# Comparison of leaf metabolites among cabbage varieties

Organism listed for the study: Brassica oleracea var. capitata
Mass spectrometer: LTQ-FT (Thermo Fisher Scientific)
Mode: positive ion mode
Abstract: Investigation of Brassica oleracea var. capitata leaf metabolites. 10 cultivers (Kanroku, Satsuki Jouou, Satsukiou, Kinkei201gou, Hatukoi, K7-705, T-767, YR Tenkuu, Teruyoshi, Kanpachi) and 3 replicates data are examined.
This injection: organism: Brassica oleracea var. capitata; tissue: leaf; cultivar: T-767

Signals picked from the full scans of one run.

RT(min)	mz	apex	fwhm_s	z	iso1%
5.03	1337.875	6.4e3	13	-	-
5.03	378.025	6.2e3	14	-	-
5.03	267.946	5.9e3	9	-	-
5.03	1081.220	5.7e3	11	-	-
5.03	611.277	5.5e3	18	-	-
5.03	308.977	5.4e3	19	-	-
5.03	551.329	4.4e3	9	-	-
5.03	811.941	3.9e3	33	-	-
5.03	821.362	3.7e3	32	2	65
5.03	1125.759	3.7e3	32	-	-
5.14	1233.549	2.5e3	37	-	-
5.16	810.436	2.5e4	15	-	-
5.16	609.238	2.3e4	17	1	27
5.16	380.032	1.6e4	10	-	-
5.16	821.408	1.6e4	18	-	-
5.16	819.417	1.1e4	17	-	-
5.16	379.038	9.5e3	59	-	-
5.16	1362.767	8.3e3	32	-	-
5.16	1080.887	7.7e3	22	-	-
5.16	1102.636	7.1e3	95	-	-
5.16	1102.774	4.9e3	18	-	-
5.16	311.005	4.2e3	33	-	-
5.16	1217.605	4.0e3	13	-	-
5.16	267.953	3.4e3	24	-	-
5.16	1127.694	3.4e3	13	-	-
5.16	1218.519	2.9e3	18	-	-
5.16	1114.986	2.4e3	16	-	-
5.19	540.612	2.2e4	11	-	-
5.19	810.340	1.8e4	7	2	76
5.19	810.455	1.6e4	15	1	37
5.19	1115.556	1.5e4	49	-	-
5.19	812.421	1.3e4	15	-	-
5.19	312.998	1.2e4	10	-	-
5.19	313.992	8.2e3	13	-	-
5.19	309.986	4.3e3	23	-	-
5.19	1361.213	2.7e3	7	-	-
5.19	1118.654	2.5e3	33	-	-
5.19	1123.794	2.5e3	98	-	-
5.19	1253.536	2.3e3	30	-	-
5.22	1125.613	5.0e3	85	-	-
5.22	610.319	1.6e3	15	-	-
5.25	1123.505	1.9e3	13	-	-
5.28	811.376	4.2e4	8	1	8
5.28	818.915	3.0e4	15	1	22
5.28	311.992	2.8e4	10	-	-
5.28	1360.762	2.8e4	15	2	149
5.28	810.939	2.6e4	33	-	-
5.28	1362.264	2.1e4	13	-	-
5.28	540.946	1.9e4	8	-	-
5.28	810.956	1.8e4	8	-	-
5.28	311.988	1.7e4	8	-	-
5.28	612.289	1.6e4	32	-	-
5.28	641.271	1.6e4	15	-	-
5.28	834.409	1.3e4	15	2	115
5.28	377.041	1.3e4	18	-	-
5.28	269.948	1.2e4	15	-	-
5.28	811.877	1.0e4	15	-	-
5.28	310.994	1.0e4	8	-	-
5.28	818.398	9.7e3	18	2	95
5.28	265.952	8.1e3	29	-	-
5.28	534.937	7.9e3	15	-	-
5.28	1126.046	7.0e3	40	-	-
5.28	829.390	6.9e3	8	-	-
5.28	608.276	5.9e3	17	-	-
5.28	818.871	5.7e3	22	-	-
5.28	1280.562	4.8e3	6	-	-
5.28	1217.464	4.2e3	47	1	87
5.28	376.046	3.6e3	15	-	-
5.28	309.986	3.3e3	13	-	-
5.28	1140.589	2.7e3	12	-	-
5.32	609.221	2.1e3	17	-	-
5.38	310.008	1.9e3	35	-	-
5.38	1126.624	1.4e3	9	-	-
5.41	609.207	1.9e3	43	-	-
5.44	1123.827	1.3e3	27	-	-
5.47	810.978	1.6e3	48	-	-
5.55	236.184	2.5e4	17	-	-
5.55	608.266	2.8e3	46	-	-
5.58	377.042	5.7e3	22	-	-
5.58	307.989	3.5e3	16	-	-
5.58	309.986	2.8e3	19	-	-
5.58	1124.798	2.0e3	29	-	-
5.61	1114.520	2.0e3	12	-	-
5.61	810.821	1.7e3	14	-	-
5.61	257.162	1.1e3	12	-	-
5.64	235.179	2.3e4	9	-	-
5.64	819.418	3.6e3	12	-	-
5.67	811.942	2.0e3	12	-	-
5.67	1125.763	2.0e3	32	-	-
5.67	819.371	1.0e3	9	-	-
5.67	236.187	9.7e2	20	-	-
5.70	1218.609	1.5e3	10	-	-
5.70	306.980	1.2e3	10	-	-
5.73	379.038	4.5e3	12	-	-
5.84	984.312	2.7e3	21	-	-
5.90	235.179	2.6e4	21	-	-
5.90	1123.464	1.7e3	27	-	-
5.93	611.277	2.9e3	15	-	-
5.93	1107.706	2.3e3	17	-	-
5.93	223.578	2.2e3	20	-	-
5.93	821.863	1.7e3	39	-	-
5.96	267.951	2.0e4	34	-	-
5.96	1115.526	2.3e3	21	-	-
6.01	309.004	2.9e4	39	-	-
6.01	311.001	2.8e4	15	-	-
6.01	265.954	1.7e4	21	-	-
6.01	311.992	7.7e3	17	-	-
6.01	811.902	5.8e3	21	-	-
6.01	269.948	4.6e3	13	-	-
6.01	1217.518	4.1e3	23	-	-
6.01	818.371	3.0e3	23	-	-
6.01	1122.549	1.5e3	17	-	-
6.03	307.989	4.0e3	25	-	-
6.03	308.997	2.7e3	31	-	-
6.06	1337.879	3.0e3	53	-	-
6.06	309.986	2.7e3	22	-	-
6.06	1218.467	2.2e3	15	-	-
6.06	308.977	1.9e3	23	-	-
6.06	223.580	1.7e3	10	-	-
6.09	613.277	2.1e3	21	-	-
6.15	610.320	3.0e4	10	-	-
6.22	385.170	2.2e4	7	-	-
6.22	1141.659	1.1e4	16	-	-
6.25	377.041	2.4e4	11	-	-
6.25	1139.571	6.7e3	13	-	-
6.27	147.076	3.2e4	21	-	-
6.27	540.612	1.9e4	11	-	-
6.30	147.075	1.0e4	10	-	-
6.34	249.206	2.9e4	24	-	-
6.34	378.039	1.2e4	20	-	-
6.39	276.114	4.2e4	8	-	-
6.39	446.186	4.1e4	10	-	-
6.39	381.070	3.9e4	21	-	-
6.39	783.216	3.6e4	16	-	-
6.39	476.160	2.7e4	20	-	-
6.39	494.138	2.5e4	15	-	-
6.39	494.147	2.0e4	12	-	-
6.39	361.145	1.3e4	19	-	-
6.42	458.173	4.1e4	8	-	-
6.42	343.123	3.3e4	12	-	-
6.42	618.211	2.8e4	10	-	-
6.42	723.162	2.4e4	16	-	-
6.42	204.085	1.4e4	16	-	-
6.44	1027.355	3.7e4	6	-	-
6.44	832.293	3.6e4	11	-	-
6.44	364.269	3.4e4	6	-	-
6.44	800.303	3.2e4	6	-	-
6.44	236.183	2.5e4	34	-	-
6.44	864.320	2.1e4	6	-	-
6.44	223.579	1.7e4	32	-	-
6.47	432.171	3.9e4	14	-	-
6.47	702.252	3.8e4	18	-	-
6.47	707.221	3.3e4	12	-	-
6.47	1174.408	3.2e4	6	-	-
6.47	652.227	2.4e4	8	-	-
6.47	324.206	1.1e4	17	-	-
6.50	377.041	3.5e4	16	-	-
6.50	381.083	3.2e4	20	-	-
6.50	489.186	1.7e4	12	-	-
6.50	489.176	1.6e4	8	-	-
6.52	379.038	3.4e4	14	-	-
6.52	294.263	1.9e4	19	-	-
6.57	264.066	4.1e4	13	-	-
6.57	365.105	2.5e4	20	-	-
6.57	382.077	9.7e3	17	-	-
6.59	360.156	3.9e4	14	-	-
6.59	644.143	3.5e4	9	-	-
6.59	266.232	3.2e4	11	-	-
6.59	223.581	1.8e4	13	-	-
6.59	360.159	1.3e4	14	-	-
6.59	381.087	1.2e4	10	-	-
6.62	1139.650	3.7e4	20	-	-
6.62	147.076	2.4e4	7	-	-
6.62	611.287	2.0e4	20	-	-
6.62	981.471	1.2e4	18	-	-
6.62	382.029	9.3e3	16	-	-
6.65	1103.701	2.0e4	16	-	-
6.65	811.376	7.6e3	11	-	-
6.68	249.206	3.0e4	16	-	-
6.68	441.110	2.8e4	8	-	-
6.68	195.087	1.2e4	11	-	-
6.68	811.400	1.2e4	14	-	-
6.68	309.997	1.1e4	12	-	-
6.70	147.076	3.6e4	11	-	-
6.70	263.011	1.8e4	6	-	-
6.70	609.301	1.6e4	14	-	-
6.73	376.029	4.3e4	42	-	-
6.73	266.232	3.2e4	12	-	-
6.73	609.270	3.2e4	18	1	40
6.73	1140.653	2.9e4	21	1	48
6.73	242.083	2.3e4	9	-	-
6.73	811.918	1.9e4	11	-	-
6.73	376.090	1.1e4	9	-	-
6.73	610.210	8.3e3	9	-	-
6.75	236.184	3.2e4	35	-	-
6.75	225.060	2.3e4	12	-	-
6.75	381.035	1.9e4	28	-	-
6.80	379.038	3.4e4	23	-	-
6.80	609.292	2.2e4	35	-	-
6.80	376.042	2.2e4	23	-	-
6.83	810.373	2.4e4	16	-	-
6.89	223.577	3.6e4	8	-	-
6.92	223.583	4.3e4	14	-	-
6.95	460.202	2.6e4	18	-	-
7.09	1139.649	3.1e4	36	-	-
7.09	612.207	2.3e4	44	-	-
7.09	811.401	2.2e4	38	-	-
7.16	289.212	1.4e4	9	-	-
7.19	1140.652	2.7e4	26	1	45
7.19	610.273	2.1e4	41	-	-
7.26	249.206	3.0e4	12	-	-
7.26	171.113	1.5e4	14	-	-
7.26	380.023	1.5e4	106	-	-
7.26	324.238	8.6e3	12	-	-
7.29	235.176	2.9e4	51	-	-
7.29	1495.729	2.0e4	98	-	-
7.29	818.411	1.9e4	12	-	-
7.29	308.000	1.5e4	12	-	-
7.29	625.275	1.5e4	37	-	-
7.32	379.038	4.1e4	29	-	-
7.32	811.918	2.6e4	17	-	-
7.35	159.113	3.2e4	16	-	-
7.35	1123.676	2.0e4	11	-	-
7.35	377.033	1.2e4	19	-	-
7.38	610.295	1.2e4	23	-	-
7.38	811.904	1.2e4	37	-	-
7.42	147.076	2.0e4	14	-	-
7.42	410.038	1.5e4	27	-	-
7.42	195.087	1.5e4	31	-	-
7.42	376.046	1.2e4	58	-	-
7.42	215.850	1.2e4	12	-	-
7.45	391.284	1.4e4	27	-	-
7.49	610.210	1.7e4	43	-	-
7.49	150.058	1.5e4	6	-	-
7.52	224.185	1.5e4	27	-	-
7.52	469.353	1.5e4	31	-	-
7.52	1124.682	6.1e3	7	-	-
7.55	360.150	4.0e4	31	-	-
7.55	382.028	1.3e4	20	-	-
7.58	159.113	2.0e4	20	-	-
7.61	249.206	2.5e4	19	-	-
7.61	242.087	1.0e4	23	-	-
7.61	611.264	6.6e3	24	-	-
7.64	324.207	1.2e4	44	-	-
7.64	379.029	7.6e3	14	-	-
7.67	539.615	1.6e4	14	-	-
7.72	210.061	3.2e4	6	-	-
7.72	811.918	2.6e4	41	-	-
7.72	426.009	1.2e4	29	-	-
7.72	1101.619	1.1e4	258	-	-
7.75	379.038	3.8e4	17	-	-
7.75	409.018	1.6e4	5	-	-
7.75	147.076	1.2e4	13	-	-
7.75	308.000	1.0e4	29	-	-
7.75	610.295	6.3e3	14	-	-
7.78	437.972	1.8e4	7	-	-
7.78	1119.646	9.7e3	16	-	-
7.81	619.043	1.5e4	36	-	-
7.81	812.417	8.2e3	12	-	-
7.81	397.055	8.0e3	13	-	-
7.84	427.016	1.5e4	35	-	-
7.87	360.142	5.6e3	17	-	-
7.90	198.185	1.2e4	14	-	-
7.98	402.087	2.0e4	16	-	-
7.98	618.035	1.4e4	29	-	-
7.98	391.283	1.4e4	37	-	-
8.01	409.019	3.9e4	36	-	-
8.01	230.990	2.6e4	10	-	-
8.01	378.039	2.4e4	324	-	-
8.01	207.158	7.1e3	21	-	-
8.04	438.980	3.3e4	14	-	-
8.04	294.264	1.4e4	31	-	-
8.07	249.206	2.5e4	12	-	-
8.07	195.087	1.6e4	56	-	-
8.07	329.006	1.3e4	41	-	-
8.10	236.184	2.9e4	43	-	-
8.10	230.990	1.7e4	15	-	-
8.13	402.087	2.3e4	22	-	-
8.13	818.914	1.2e4	14	-	-
8.13	308.000	9.2e3	29	-	-
8.18	210.058	1.6e4	37	-	-
8.21	223.583	1.1e4	12	-	-
8.23	906.427	1.4e4	48	-	-
8.23	380.038	8.0e3	41	-	-
8.26	1103.700	2.4e4	161	-	-
8.26	360.150	2.1e4	31	-	-
8.26	223.586	7.5e3	15	-	-
8.29	351.013	8.5e3	21	-	-
8.33	906.928	1.7e4	29	-	-
8.33	310.113	1.3e4	35	-	-
8.36	379.967	1.3e4	26	-	-
8.36	159.111	4.6e3	14	-	-
8.40	437.972	2.3e4	8	-	-
8.43	223.581	9.4e3	45	-	-
8.46	540.611	2.4e4	46	3	92
8.46	359.749	1.2e4	37	-	-
8.53	210.061	3.8e4	14	-	-
8.53	438.980	1.5e4	14	-	-
8.53	198.185	1.0e4	14	-	-
8.56	207.159	6.7e3	16	-	-
8.59	159.113	2.8e4	24	-	-
8.63	249.206	2.0e4	20	-	-
8.63	539.629	1.0e4	20	-	-
8.66	610.210	1.1e4	34	-	-
8.69	159.113	2.0e4	11	-	-
8.69	223.584	8.4e3	16	-	-
8.69	392.288	6.7e3	22	-	-
8.72	437.972	1.3e4	32	-	-
8.72	308.000	8.8e3	23	-	-
8.72	812.420	6.8e3	15	-	-
8.78	269.813	1.2e4	97	-	-
8.78	224.185	1.2e4	12	-	-
8.78	391.284	1.0e4	44	-	-
8.78	195.086	6.0e3	12	-	-
8.81	641.269	9.9e3	45	-	-
8.86	469.353	2.2e4	25	-	-
8.86	441.066	1.1e4	37	-	-
8.86	551.852	1.1e4	17	-	-
8.88	249.206	2.5e4	27	-	-
8.88	308.091	1.6e4	31	-	-
8.94	379.038	3.5e4	38	-	-
8.94	224.185	1.4e4	11	-	-
8.94	309.997	9.5e3	60	-	-
8.94	301.212	6.0e3	13	-	-
8.97	381.035	1.4e4	65	-	-
8.97	610.295	8.9e3	42	-	-
8.97	267.235	5.5e3	21	-	-
9.00	1495.733	1.2e4	12	-	-
9.00	143.118	1.0e4	30	-	-
9.03	391.283	8.6e3	13	-	-
9.08	382.029	1.3e4	58	-	-
9.11	235.183	9.3e3	11	-	-
9.11	379.029	8.8e3	212	-	-
9.11	753.066	7.0e3	22	-	-
9.13	1120.727	2.6e4	121	-	-
9.13	1146.751	1.6e4	20	-	-
9.13	539.626	1.4e4	27	-	-
9.13	377.068	1.2e4	15	-	-
9.13	224.185	1.1e4	10	-	-
9.16	215.849	1.0e4	59	-	-
9.19	379.038	3.8e4	21	1	24
9.19	811.905	1.1e4	15	-	-
9.19	269.810	1.1e4	45	-	-
9.22	171.076	1.7e4	18	-	-
9.22	380.022	1.3e4	170	-	-
9.22	198.185	1.1e4	67	-	-
9.25	223.583	7.9e3	19	-	-
9.25	1102.620	6.9e3	33	-	-
9.25	610.306	6.3e3	29	-	-
9.30	612.207	2.0e4	79	-	-
9.30	539.615	1.4e4	22	-	-
9.30	818.411	1.2e4	14	2	82
9.30	308.000	1.1e4	27	-	-
9.30	391.284	1.1e4	31	-	-
9.33	195.087	1.6e4	21	-	-
9.33	359.747	1.1e4	66	-	-
9.33	614.206	6.8e3	23	-	-
9.36	470.357	1.5e4	51	-	-
9.36	610.210	1.3e4	46	-	-
9.36	224.185	9.9e3	17	-	-
9.39	1230.773	7.7e3	13	-	-
9.45	195.087	1.4e4	15	-	-
9.45	143.118	7.0e3	27	-	-
9.48	223.585	6.3e3	21	-	-
9.48	811.437	5.5e3	8	-	-
9.53	753.064	9.8e3	15	-	-
9.53	224.011	4.6e3	16	-	-
9.53	381.026	4.5e3	15	-	-
9.55	811.918	2.4e4	58	-	-
9.58	379.038	3.4e4	24	-	-
9.58	810.954	8.0e3	24	-	-
9.61	1102.622	8.1e3	96	-	-
9.61	1119.648	7.0e3	38	-	-
9.75	224.185	1.4e4	24	-	-
9.75	539.622	1.3e4	26	-	-
9.75	294.263	8.4e3	16	-	-
9.78	172.133	8.0e3	18	-	-
9.78	810.452	5.0e3	15	-	-
9.81	469.353	2.8e4	61	-	-
9.81	249.206	2.2e4	24	-	-
9.85	324.207	1.1e4	17	-	-
9.85	812.415	8.9e3	9	-	-
9.85	308.269	7.9e3	14	-	-
9.85	610.295	6.8e3	10	-	-
9.88	1147.754	1.0e4	31	-	-
9.93	811.401	1.9e4	64	2	70
9.98	224.186	1.4e4	42	-	-
9.98	267.236	7.3e3	24	-	-
10.01	309.997	1.1e4	9	-	-
10.04	1495.740	1.6e4	112	-	-
10.04	380.041	8.1e3	20	-	-
10.04	610.305	6.5e3	33	-	-
10.12	249.206	1.8e4	9	-	-
10.12	381.035	1.3e4	11	-	-
10.15	437.969	3.6e4	12	1	25
10.15	236.184	3.1e4	19	-	-
10.15	235.182	1.7e4	16	-	-
10.15	329.006	1.5e4	14	-	-
10.19	906.929	1.6e4	20	2	70
10.19	198.185	9.7e3	34	-	-
